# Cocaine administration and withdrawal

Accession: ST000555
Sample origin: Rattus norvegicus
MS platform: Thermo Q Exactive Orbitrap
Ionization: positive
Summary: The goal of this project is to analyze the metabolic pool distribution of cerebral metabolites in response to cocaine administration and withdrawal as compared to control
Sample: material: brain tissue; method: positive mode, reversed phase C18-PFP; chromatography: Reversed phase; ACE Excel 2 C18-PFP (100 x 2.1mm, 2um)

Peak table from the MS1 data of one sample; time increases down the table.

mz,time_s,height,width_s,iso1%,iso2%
251.1,160,1.1e5,2,13,-
95.5,160,1.1e5,4,-,-
267.9,160,7.2e4,2,-,-
709.0,160,6.4e4,3,54,-
212.2,160,5.8e4,3,-,-
539.6,160,3.3e4,3,-,-
674.3,160,3.3e4,5,-,-
429.9,160,3.2e4,1,-,-
898.4,161,4.3e4,3,-,-
370.0,161,3.8e4,3,-,-
597.9,161,3.8e4,5,-,-
588.7,161,3.7e4,5,-,-
788.0,161,3.0e4,4,-,-
917.7,161,2.8e4,3,-,-
367.8,161,8.5e4,3,-,-
451.8,161,6.6e4,2,-,-
611.1,161,4.7e4,2,-,-
368.8,161,3.8e4,2,-,-
975.8,161,3.5e4,3,-,-
856.4,161,3.4e4,4,-,-
589.2,161,3.2e4,2,-,-
231.5,161,8.9e4,2,-,-
259.9,161,7.0e4,2,26,-
349.8,161,4.7e4,4,-,-
232.7,161,4.5e4,2,-,-
857.3,161,4.4e4,2,33,-
622.6,161,4.3e4,4,-,-
460.8,161,4.3e4,2,-,-
156.2,161,3.4e4,4,-,-
648.8,161,3.0e4,4,45,-
347.8,162,1.3e5,3,30,-
154.2,162,8.1e4,3,-,-
833.9,162,4.7e4,4,-,-
939.4,162,3.9e4,2,-,-
313.1,162,3.8e4,4,-,-
720.2,162,3.5e4,4,-,-
994.4,162,3.3e4,3,-,-
350.8,162,9.4e4,3,-,-
721.8,162,4.6e4,4,-,-
352.9,162,4.0e4,2,-,-
802.0,162,3.8e4,2,-,-
851.4,162,3.5e4,2,-,-
499.9,162,3.1e4,4,-,-
705.3,163,7.2e4,3,-,-
863.4,163,5.1e4,2,-,-
859.7,163,4.8e4,3,-,-
700.9,163,3.6e4,2,-,-
598.5,163,3.5e4,2,-,-
718.6,163,3.3e4,5,-,-
288.3,163,3.1e4,7,-,-
573.6,163,1.1e5,2,-,-
931.4,163,9.4e4,2,-,-
876.3,163,5.7e4,4,-,-
723.5,163,4.7e4,3,-,-
558.2,163,4.4e4,5,-,-
464.6,163,4.3e4,2,-,-
712.7,163,3.2e4,3,-,-
661.6,163,3.0e4,4,-,-
863.1,163,3.0e4,2,-,-
855.2,163,2.8e4,4,-,-
570.6,163,5.2e4,2,-,-
673.1,163,4.8e4,4,-,-
865.4,163,3.8e4,2,-,-
534.2,163,3.5e4,2,-,-
723.9,163,3.2e4,3,-,-
438.1,164,1.2e5,3,9,-
693.1,164,1.1e5,2,-,-
165.3,164,6.9e4,4,-,-
555.1,164,6.7e4,2,-,-
543.4,164,5.3e4,2,-,-
680.4,164,4.7e4,2,-,-
936.9,164,3.9e4,2,-,-
184.1,164,3.4e4,6,-,-
576.0,164,3.4e4,2,-,-
947.6,164,3.4e4,3,-,-
863.8,164,2.9e4,4,-,-
658.2,164,8.9e4,2,-,-
660.3,164,6.0e4,4,-,-
457.3,164,5.4e4,2,-,-
672.4,164,5.4e4,2,-,-
680.0,164,4.2e4,4,-,-
892.7,164,4.1e4,3,-,-
896.1,164,4.0e4,2,-,-
696.6,164,3.7e4,6,-,-
690.6,164,3.1e4,5,-,-
149.1,165,1.1e5,9,-,-
837.0,165,1.1e5,4,44,-
815.2,165,8.8e4,2,57,-
536.1,165,6.3e4,6,-,-
652.9,165,6.2e4,3,-,-
697.0,165,5.6e4,5,-,-
717.1,165,5.1e4,3,-,-
561.9,165,5.1e4,3,-,-
662.6,165,3.8e4,2,-,-
527.5,165,3.6e4,2,-,-
495.7,165,1.2e5,4,-,-
180.1,165,1.1e5,3,-,-
373.1,165,8.5e4,3,30,13
648.2,165,3.5e4,4,-,-
334.1,165,3.3e4,2,35,-
756.8,165,2.8e4,4,-,-
238.1,165,1.2e5,2,22,-
240.2,165,5.5e4,2,-,-
604.4,165,5.3e4,3,-,-
618.5,165,4.3e4,4,-,-
810.7,165,4.2e4,4,-,-
628.0,165,4.0e4,5,-,-
179.2,165,3.2e4,5,-,-
323.2,166,7.8e4,2,25,-
595.6,166,5.9e4,2,-,-
627.7,166,4.4e4,4,-,-
605.6,166,4.4e4,4,-,-
567.9,166,3.9e4,4,56,-
499.1,166,3.6e4,4,-,-
299.2,166,3.2e4,2,-,-
647.3,166,3.1e4,3,-,-
826.2,166,3.0e4,2,-,-
628.5,166,3.0e4,3,-,-
792.1,166,3.0e4,3,-,-
656.9,166,8.9e4,1,-,-
591.6,166,7.9e4,3,-,-
178.1,166,7.4e4,2,-,-
161.1,166,6.4e4,2,-,-
473.2,166,4.3e4,2,-,-
731.2,166,3.5e4,3,-,-
683.3,166,3.4e4,4,61,-
749.2,166,3.3e4,3,-,-
117.2,166,2.9e4,9,-,-
742.7,167,8.8e4,3,62,-
928.2,167,8.1e4,2,-,-
624.4,167,6.7e4,3,-,-
751.1,167,6.6e4,4,-,-
602.6,167,6.0e4,2,-,-
594.4,167,5.3e4,2,-,-
741.7,167,4.9e4,2,-,-
709.1,167,4.1e4,2,-,-
630.0,167,3.9e4,6,-,-
709.9,167,3.3e4,5,-,-
763.9,167,3.2e4,7,74,-
633.5,167,3.2e4,4,-,-
733.5,167,3.0e4,8,-,-
731.7,167,2.9e4,6,-,-
621.0,167,2.9e4,3,-,-
435.5,167,2.8e4,2,-,-
898.1,167,6.1e4,2,41,-
531.5,167,4.9e4,2,-,-
673.6,167,3.9e4,2,-,-
764.2,167,3.6e4,3,66,-
664.5,167,3.4e4,5,-,-
704.8,167,3.1e4,6,-,-
779.6,167,3.0e4,4,-,-
758.3,167,2.9e4,4,-,-
652.3,167,1.2e5,4,-,-
564.0,167,8.9e4,2,-,-
803.6,167,8.6e4,2,-,-
873.5,167,6.2e4,3,76,-
746.0,167,5.6e4,3,-,-
532.5,167,3.5e4,4,-,-
695.1,167,2.9e4,4,-,-
229.2,167,2.8e4,3,-,-
727.4,168,1.3e5,2,-,-
654.8,168,1.0e5,4,-,-
545.9,168,9.0e4,3,-,-
215.8,168,8.8e4,2,-,-
522.1,168,5.5e4,2,-,-
371.2,168,5.2e4,3,38,-
393.3,168,4.9e4,2,-,-
869.5,168,4.2e4,4,-,-
807.9,168,4.1e4,4,-,-
648.6,168,3.4e4,7,-,-
340.3,168,3.4e4,4,-,-
492.2,168,1.0e5,3,-,-
574.7,168,9.1e4,3,-,-
897.6,168,6.9e4,5,-,-
430.3,168,4.3e4,2,-,-
817.1,168,4.3e4,4,-,-
861.1,168,4.2e4,2,-,-
896.7,168,4.1e4,4,-,-
761.7,168,4.0e4,5,-,-
980.7,168,3.6e4,10,-,-
702.1,168,3.6e4,2,-,-
315.3,168,3.2e4,2,-,-
841.7,168,3.0e4,6,-,-
698.4,169,1.2e5,2,51,-
561.5,169,1.2e5,2,-,-
897.0,169,8.6e4,4,-,-
625.1,169,7.7e4,2,-,-
524.1,169,7.4e4,2,29,-
610.1,169,6.2e4,2,-,-
693.6,169,5.2e4,4,-,-
762.4,169,4.9e4,2,-,-
588.5,169,4.2e4,7,-,-
694.3,169,4.1e4,4,-,-
206.3,169,3.6e4,7,-,-
813.2,169,3.6e4,3,-,-
841.2,169,3.5e4,4,-,-
982.7,169,3.3e4,4,-,-
237.1,169,3.1e4,2,-,-
454.3,169,3.1e4,3,-,-
339.2,169,6.0e4,3,-,-
605.1,169,4.7e4,7,-,-
194.1,169,4.0e4,6,-,-
768.3,169,3.9e4,4,-,-
852.2,169,3.8e4,2,-,-
532.8,169,3.3e4,4,-,-
608.2,169,3.1e4,3,-,-
332.1,169,3.0e4,3,-,-
976.8,169,2.9e4,3,-,-
868.2,169,5.6e4,5,-,-
509.2,169,5.3e4,4,-,-
682.0,169,5.2e4,4,-,-
950.2,169,5.1e4,3,-,-
271.2,169,4.6e4,2,-,-
333.1,169,3.9e4,2,-,-
865.4,169,3.4e4,4,-,-
987.7,169,3.2e4,2,-,-
495.1,169,3.0e4,8,-,-
679.9,170,1.1e5,3,25,-
859.9,170,9.8e4,3,-,-
399.3,170,5.9e4,2,30,-
647.9,170,5.0e4,2,-,-
650.4,170,4.4e4,4,-,-
867.8,170,3.7e4,3,-,-
936.4,170,3.1e4,5,-,-
447.2,170,2.9e4,2,-,-
651.6,170,9.5e4,6,-,-
475.9,170,5.7e4,2,-,-
770.2,170,5.4e4,3,-,-
484.8,170,4.1e4,2,-,-
589.2,170,3.4e4,3,-,-
738.0,170,3.3e4,6,-,-
796.9,170,3.2e4,5,-,-
477.0,170,3.2e4,4,-,-
637.8,170,2.9e4,3,-,-
806.3,170,2.9e4,6,-,-
717.6,171,1.2e5,4,-,-
970.8,171,1.2e5,3,-,-
829.6,171,1.1e5,3,62,-
891.1,171,6.5e4,2,-,-
615.0,171,6.4e4,5,-,-
537.9,171,6.1e4,4,24,-
623.3,171,5.1e4,4,-,-
630.5,171,4.3e4,8,-,-
934.8,171,4.0e4,8,71,-
728.6,171,4.0e4,9,-,-
700.6,171,3.8e4,7,65,-
359.2,171,3.3e4,2,-,-
622.1,171,5.6e4,3,-,-
868.6,171,5.2e4,4,-,-
152.2,171,4.8e4,12,-,-
607.8,171,4.6e4,3,-,-
456.8,171,4.4e4,3,-,-
835.0,171,3.9e4,4,-,-
804.3,171,2.9e4,15,-,-
236.1,171,1.3e5,2,-,-
623.7,171,1.1e5,3,-,-
658.1,171,1.0e5,4,35,-
607.2,171,4.9e4,3,-,-
760.3,171,4.1e4,2,-,-
601.2,171,3.2e4,3,-,-
397.0,171,3.1e4,3,-,-
603.3,171,2.9e4,4,-,-
678.0,171,2.9e4,3,-,-
570.7,172,1.1e5,2,-,-
519.0,172,1.0e5,2,20,-
646.4,172,1.0e5,2,37,-
445.2,172,7.1e4,3,27,-
823.1,172,6.9e4,3,-,-
888.2,172,6.7e4,2,-,-
314.2,172,6.2e4,2,-,-
807.2,172,5.6e4,3,-,-
564.3,172,4.9e4,2,-,-
606.7,172,4.6e4,6,-,-
696.0,172,4.2e4,2,-,-
698.7,172,4.1e4,4,-,-
778.3,172,4.0e4,4,-,-
758.5,172,3.9e4,2,-,-
861.6,172,3.7e4,3,-,-
638.8,172,3.6e4,5,-,-
913.6,172,3.4e4,8,-,-
561.9,172,3.4e4,2,-,-
713.0,172,3.1e4,3,-,-
779.7,172,2.8e4,2,-,-
799.6,172,1.2e5,2,-,-
669.6,172,1.1e5,2,52,-
661.4,172,8.1e4,3,-,-
834.6,172,6.5e4,3,-,-
807.7,172,6.0e4,4,-,-
832.4,172,5.8e4,4,-,-
547.1,172,5.4e4,4,-,-
606.3,172,5.2e4,3,-,-
704.6,172,5.1e4,2,66,-
499.9,172,4.9e4,2,-,-
777.4,172,4.8e4,3,-,-
628.2,172,4.0e4,2,-,-
997.4,172,3.4e4,5,-,-
901.6,172,3.4e4,3,-,-
854.4,172,3.0e4,7,-,-
661.7,173,1.0e5,2,40,-
468.7,173,9.5e4,2,16,-
674.3,173,9.0e4,2,-,-
585.8,173,5.2e4,2,-,-
677.0,173,3.9e4,4,-,-
806.8,173,3.9e4,3,-,-
992.9,173,3.8e4,3,-,-
785.4,173,3.6e4,4,-,-
631.3,173,3.1e4,4,-,-
734.9,173,9.4e4,2,-,-
373.1,173,9.2e4,4,-,-
822.3,173,6.7e4,6,-,-
854.0,173,5.8e4,5,-,-
869.0,173,5.4e4,2,35,-
597.5,173,4.6e4,4,-,-
719.5,173,4.1e4,2,-,-
550.8,173,3.8e4,3,-,-
776.5,173,3.3e4,2,-,-
796.7,173,3.0e4,4,-,-
820.3,173,1.1e5,3,-,-
596.9,173,7.3e4,2,-,-
687.3,173,7.2e4,7,-,-
695.5,173,6.6e4,4,-,-
735.3,173,5.5e4,8,-,-
976.8,173,4.6e4,6,-,-
888.7,173,4.6e4,2,83,-
911.4,173,4.5e4,3,-,-
716.1,173,4.5e4,3,-,-
859.3,173,4.3e4,4,-,-
921.2,173,3.9e4,2,-,-
380.0,173,3.0e4,2,-,-
490.7,174,1.1e5,2,-,-
727.0,174,9.9e4,3,-,-
820.5,174,9.9e4,4,-,-
567.1,174,9.5e4,4,38,-
375.2,174,8.9e4,3,-,-
891.7,174,8.5e4,3,77,-
954.5,174,7.5e4,2,32,-
979.2,174,7.3e4,2,-,-
977.3,174,6.6e4,4,-,-
858.7,174,5.1e4,4,-,-
887.7,174,4.9e4,4,-,-
715.0,174,4.8e4,6,-,-
934.3,174,4.7e4,4,-,-
987.0,174,4.4e4,2,-,-
374.2,174,4.4e4,3,-,-
617.2,174,4.3e4,5,-,-
618.4,174,4.2e4,2,-,-
412.0,174,4.1e4,2,-,-
825.8,174,3.8e4,4,-,-
276.1,174,3.6e4,3,-,-
413.8,174,3.5e4,2,-,-
616.2,174,3.2e4,4,-,-
755.7,174,9.8e4,2,-,-
831.7,174,9.3e4,3,-,-
486.7,174,9.0e4,2,-,-
704.2,174,8.9e4,4,-,-
935.6,174,8.4e4,2,64,-
775.1,174,7.9e4,3,69,-
946.3,174,7.3e4,2,-,-
727.5,174,7.3e4,3,-,-
488.1,174,7.1e4,3,-,-
937.8,174,6.5e4,3,-,-
809.6,174,6.5e4,2,-,-
893.8,174,6.3e4,2,86,-
612.9,174,6.0e4,3,-,-
442.9,174,5.7e4,2,-,-
939.2,174,5.6e4,2,-,-
938.4,174,5.5e4,2,-,-
979.6,174,4.8e4,4,-,-
275.0,174,4.8e4,2,-,-
598.5,174,4.5e4,2,-,-
952.8,174,4.4e4,3,-,-
850.4,174,4.0e4,4,-,-
376.2,174,3.9e4,2,-,-
513.3,174,3.9e4,3,-,-
879.7,174,3.9e4,2,-,-
852.6,174,3.8e4,2,-,-
998.9,174,3.6e4,4,-,-
983.9,174,3.5e4,4,-,-
768.7,174,3.1e4,5,-,-
903.9,174,2.9e4,2,-,-
766.1,174,2.9e4,4,-,-
439.8,175,1.2e5,2,-,-
918.6,175,8.8e4,3,43,-
831.4,175,8.7e4,2,-,-
872.7,175,7.1e4,3,-,-
689.5,175,5.3e4,6,-,-
750.2,175,4.7e4,7,-,-
931.9,175,4.5e4,6,-,-
996.5,175,4.3e4,4,-,-
214.0,175,4.3e4,2,-,-
804.9,175,4.1e4,4,-,-
621.4,175,4.0e4,4,-,-
300.2,175,3.6e4,3,-,-
951.8,175,3.3e4,8,-,-
839.6,175,2.9e4,4,-,-
972.1,175,1.2e5,5,-,-
748.3,175,9.1e4,4,-,-
212.9,175,7.8e4,2,-,-
864.7,175,7.5e4,1,-,-
882.3,175,6.4e4,4,-,-
